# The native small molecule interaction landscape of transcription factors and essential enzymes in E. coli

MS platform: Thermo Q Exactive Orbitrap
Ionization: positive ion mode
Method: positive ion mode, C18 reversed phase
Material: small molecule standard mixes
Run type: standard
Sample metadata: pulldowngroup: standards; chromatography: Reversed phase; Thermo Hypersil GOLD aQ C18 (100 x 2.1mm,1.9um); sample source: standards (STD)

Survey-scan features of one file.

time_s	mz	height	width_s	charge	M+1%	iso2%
123	410.934	1.4e5	5	-	-	-
123	240.045	1.2e5	5	-	-	-
123	457.929	1.1e5	7	-	-	-
123	395.931	1.1e5	4	-	-	-
123	363.943	1.1e5	7	-	-	-
123	254.034	9.7e4	5	-	-	-
123	377.920	9.4e4	5	-	-	-
123	417.947	6.9e4	4	-	-	-
123	411.942	6.4e4	4	-	-	-
123	192.011	5.9e4	4	-	-	-
123	202.048	5.6e4	4	-	-	-
123	381.954	5.3e4	4	-	-	-
123	162.055	5.1e4	4	-	-	-
123	296.027	4.9e4	4	-	-	-
123	283.986	4.0e4	4	-	-	-
123	441.166	3.4e4	4	-	-	-
123	497.850	3.3e4	4	-	-	-
124	380.882	2.2e4	15	-	-	-
124	248.879	2.1e4	15	-	-	-
125	366.101	2.9e5	5	1	17	-
125	266.878	4.3e4	97	-	-	-
125	384.846	3.2e4	85	-	-	-
125	436.820	2.3e4	8	-	-	-
126	349.074	1.2e5	5	-	-	-
126	231.970	4.8e4	137	-	-	-
126	213.886	3.7e4	87	-	-	-
126	239.947	3.2e4	34	-	-	-
126	246.931	3.1e4	50	-	-	-
126	209.883	2.5e4	39	-	-	-
127	254.889	2.3e5	118	-	-	-
127	195.875	8.4e4	135	-	-	-
127	288.925	4.3e4	86	-	-	-
127	371.772	2.6e4	22	-	-	-
127	286.933	2.5e4	26	-	-	-
127	268.860	2.5e4	16	-	-	-
127	168.938	2.4e4	11	-	-	-
127	296.929	2.4e4	17	-	-	-
127	270.903	2.1e4	6	-	-	-
128	354.769	2.3e4	5	-	-	-
129	279.917	9.2e4	129	-	-	-
